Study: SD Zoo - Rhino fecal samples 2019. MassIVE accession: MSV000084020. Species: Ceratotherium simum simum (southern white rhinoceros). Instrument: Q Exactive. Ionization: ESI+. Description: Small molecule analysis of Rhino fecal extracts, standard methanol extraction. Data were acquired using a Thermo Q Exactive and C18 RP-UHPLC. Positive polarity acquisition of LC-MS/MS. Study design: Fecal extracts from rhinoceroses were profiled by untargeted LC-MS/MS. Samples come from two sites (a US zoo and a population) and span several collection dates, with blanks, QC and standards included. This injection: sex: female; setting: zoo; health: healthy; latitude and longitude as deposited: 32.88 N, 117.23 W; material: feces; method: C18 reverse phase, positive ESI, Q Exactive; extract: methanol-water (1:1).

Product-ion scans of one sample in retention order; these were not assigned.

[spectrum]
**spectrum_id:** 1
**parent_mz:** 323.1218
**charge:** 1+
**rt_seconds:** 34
m/z (Th)	Abundance
323.1215	100.0
275.1010	21.5
84.0809	10.3
101.0594	6.4
223.1074	6.0
259.7874	5.5

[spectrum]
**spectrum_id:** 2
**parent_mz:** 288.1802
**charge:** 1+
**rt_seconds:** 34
m/z (Th)	Abundance
288.1825	100.0
270.1703	31.0
144.1020	23.3
252.1599	22.1
142.0870	20.6
126.0913	16.6
154.0861	14.9
101.0597	13.7
130.0866	12.4
100.0757	11.9

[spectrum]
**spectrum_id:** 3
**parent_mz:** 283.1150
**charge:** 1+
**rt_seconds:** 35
m/z (Th)	Abundance
283.1175	100.0
239.1040	15.9
101.0598	15.7
84.0810	11.9
182.1174	11.9
55.0548	7.4
70.0655	6.6
183.1135	6.6
166.0871	6.5
166.0497	5.8

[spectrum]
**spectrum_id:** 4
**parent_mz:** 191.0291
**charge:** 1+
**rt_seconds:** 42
m/z (Th)	Abundance
191.0292	100.0
67.0547	21.7
55.0547	18.5
162.0549	16.5
130.1225	12.0
165.0499	11.4
163.0870	10.5
135.0798	9.9
131.0850	9.7
62.9823	8.6

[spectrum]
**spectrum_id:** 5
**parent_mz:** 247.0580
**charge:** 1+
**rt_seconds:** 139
m/z (Th)	Abundance
247.0579	100.0
228.0875	20.6
229.0811	15.3
200.1643	9.9
182.1544	8.4
60.0449	8.3
111.0806	6.9
85.9813	6.2
84.0808	6.1
175.8976	5.9

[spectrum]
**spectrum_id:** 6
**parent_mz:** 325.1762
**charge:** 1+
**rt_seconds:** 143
m/z (Th)	Abundance
325.1733	100.0
130.0863	76.9
112.0758	62.2
140.0703	43.9
84.0810	40.9
127.0503	18.1
307.1655	16.7
279.1704	11.7
207.1129	7.8
81.0452	7.1

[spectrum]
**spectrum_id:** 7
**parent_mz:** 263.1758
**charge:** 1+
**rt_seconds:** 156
m/z (Th)	Abundance
263.1755	100.0
136.1123	5.7
107.1197	4.4

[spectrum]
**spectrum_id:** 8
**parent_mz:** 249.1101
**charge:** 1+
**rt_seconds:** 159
m/z (Th)	Abundance
249.1098	100.0
231.0533	13.6
218.0789	5.1
213.0432	4.3
187.1230	3.0
117.0703	2.9
147.0439	2.6
216.1603	2.5
81.9002	2.3
189.0401	2.2

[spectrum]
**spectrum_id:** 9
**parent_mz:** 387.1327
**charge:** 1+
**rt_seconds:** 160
m/z (Th)	Abundance
231.0543	100.0
249.0648	36.4
213.0436	27.7
387.1330	26.9
232.0579	5.8

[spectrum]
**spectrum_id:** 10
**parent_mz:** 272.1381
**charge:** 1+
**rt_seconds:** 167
m/z (Th)	Abundance
272.1369	100.0
163.0395	10.8
70.0655	7.0
145.1011	6.8
261.1760	6.7
62.9026	4.6

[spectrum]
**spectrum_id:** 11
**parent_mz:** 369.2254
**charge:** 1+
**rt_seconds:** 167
m/z (Th)	Abundance
369.2276	100.0
226.0444	13.6
243.9272	9.4
70.0654	9.0
252.2555	8.3
86.0587	7.2
249.7876	6.5

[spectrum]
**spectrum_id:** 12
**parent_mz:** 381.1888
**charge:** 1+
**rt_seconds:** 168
m/z (Th)	Abundance
381.1872	100.0
363.1785	7.0
364.1773	5.3
143.8181	5.2
84.0809	4.3
321.3513	3.9
135.0194	3.7

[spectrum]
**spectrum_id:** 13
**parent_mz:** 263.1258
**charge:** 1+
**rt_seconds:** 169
m/z (Th)	Abundance
263.1255	100.0
162.1279	7.7
151.0392	4.0
107.0490	3.4
95.0490	3.2
217.1232	2.6
84.0309	2.6

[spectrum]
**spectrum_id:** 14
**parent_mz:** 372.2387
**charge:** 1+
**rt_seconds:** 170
m/z (Th)	Abundance
372.2382	100.0
166.1230	11.3
84.0809	10.0
86.0966	7.1
100.0758	6.7
118.0866	6.5
134.9095	6.3
179.0686	5.9
79.8740	4.9
70.0657	4.8

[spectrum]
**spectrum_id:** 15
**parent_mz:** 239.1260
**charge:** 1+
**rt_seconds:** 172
m/z (Th)	Abundance
239.1253	100.0
175.1124	6.2
107.0854	5.6
129.0270	4.6
100.0758	4.5
59.0791	4.3

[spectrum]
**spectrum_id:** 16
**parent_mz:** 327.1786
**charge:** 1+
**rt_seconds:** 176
m/z (Th)	Abundance
327.1776	100.0
123.0438	18.8
142.0864	16.5
229.0965	10.5
309.1243	9.9
223.9609	8.9
292.2271	8.1
195.9673	7.4
181.0488	7.3
217.2573	7.0

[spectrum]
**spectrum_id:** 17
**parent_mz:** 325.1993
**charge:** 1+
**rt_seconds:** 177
m/z (Th)	Abundance
325.2005	100.0
81.0701	11.4
109.0650	10.4
289.1801	8.6
123.0812	7.9
121.1007	7.8
162.0583	7.2
131.0848	7.0
95.0493	6.8
83.0492	6.7

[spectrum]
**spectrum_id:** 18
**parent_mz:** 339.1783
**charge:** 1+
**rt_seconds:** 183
m/z (Th)	Abundance
339.1784	100.0
130.0863	8.1
154.0861	6.4
227.8511	5.4
107.0853	5.2
55.0548	5.1
84.0806	4.9
146.8201	4.4
225.2109	4.0
68.0262	4.0

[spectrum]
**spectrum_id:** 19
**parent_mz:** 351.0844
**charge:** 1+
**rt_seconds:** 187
m/z (Th)	Abundance
351.0858	100.0
136.0638	23.9
169.8749	23.0
185.0818	22.2
86.0967	18.7
79.8915	17.7
54.0400	17.7
55.9269	17.7

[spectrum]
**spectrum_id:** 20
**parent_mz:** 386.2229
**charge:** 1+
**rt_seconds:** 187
m/z (Th)	Abundance
386.2196	100.0
188.1280	54.4
170.1182	19.2
368.1522	12.6
100.0755	7.8
84.0814	5.5
140.9464	5.5
328.8898	5.3
348.0546	4.9
352.0042	4.7

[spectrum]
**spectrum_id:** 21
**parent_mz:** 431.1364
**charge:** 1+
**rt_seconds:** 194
m/z (Th)	Abundance
261.0424	100.0
413.1258	11.2
431.1356	11.0
243.0312	7.3
262.0451	7.0
279.0528	4.4
225.0209	3.9
349.1983	3.3
187.0051	2.8

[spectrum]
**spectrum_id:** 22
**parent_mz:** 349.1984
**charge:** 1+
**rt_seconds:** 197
m/z (Th)	Abundance
349.1984	100.0
286.1152	4.8
232.1697	4.0
107.0491	3.9
331.1915	3.8
301.7076	3.0
55.0549	3.0
332.1465	2.8
84.9235	2.6
157.0985	2.5

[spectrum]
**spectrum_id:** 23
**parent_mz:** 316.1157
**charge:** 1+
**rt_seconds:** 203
m/z (Th)	Abundance
297.1029	100.0
269.1078	48.6
251.0977	25.9
298.1057	24.4
255.0923	15.4
223.1026	11.7
268.1056	11.0
279.0912	10.0
227.0972	9.8
270.1095	9.5

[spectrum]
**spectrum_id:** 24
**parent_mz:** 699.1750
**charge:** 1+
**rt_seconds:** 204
m/z (Th)	Abundance
387.0756	100.0
369.0650	81.9
343.0858	44.8
325.0751	34.8
361.1732	15.5
388.0786	11.3
370.0683	11.0
249.0433	7.1
344.0884	4.9
267.0542	4.9

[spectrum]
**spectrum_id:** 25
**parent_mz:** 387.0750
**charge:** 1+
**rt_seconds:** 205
m/z (Th)	Abundance
387.0744	100.0
369.0649	86.2
343.0860	76.1
368.2120	46.3
84.0810	45.5
325.0788	41.1
136.8308	39.8
169.0071	38.6
369.1122	38.0
55.0549	28.1

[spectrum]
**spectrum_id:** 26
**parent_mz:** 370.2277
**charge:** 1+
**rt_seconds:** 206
m/z (Th)	Abundance
370.2276	100.0
160.0573	7.3
256.9670	6.6

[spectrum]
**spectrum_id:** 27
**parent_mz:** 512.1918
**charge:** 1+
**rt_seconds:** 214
m/z (Th)	Abundance
423.1233	100.0
459.1446	43.0
441.1333	25.9
424.1276	18.1
413.1387	13.3
395.1281	7.3
460.1473	6.8
442.1356	4.1
405.1126	3.7
387.0999	3.4

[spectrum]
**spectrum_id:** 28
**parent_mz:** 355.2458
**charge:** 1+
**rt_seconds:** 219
m/z (Th)	Abundance
355.2460	100.0
95.0854	8.5
337.2498	7.8
135.0800	7.5
163.9695	7.2
119.0855	6.7
147.1167	6.6
52.0198	5.3

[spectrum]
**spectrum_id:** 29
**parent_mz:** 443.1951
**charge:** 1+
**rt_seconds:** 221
m/z (Th)	Abundance
259.0854	100.0
277.0960	66.0
443.1955	34.8
241.0748	26.7
160.0970	6.0
260.0889	4.5
278.0995	4.2
302.1956	2.9
188.1283	2.3
118.0863	2.1

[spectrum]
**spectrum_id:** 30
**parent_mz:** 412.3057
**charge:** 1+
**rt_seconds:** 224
m/z (Th)	Abundance
412.3089	100.0
177.0544	12.8
101.0599	9.5
394.2966	8.2
144.1016	7.6
178.0581	6.9
312.2519	5.7
139.1660	5.1
377.2024	4.8
315.3551	4.4
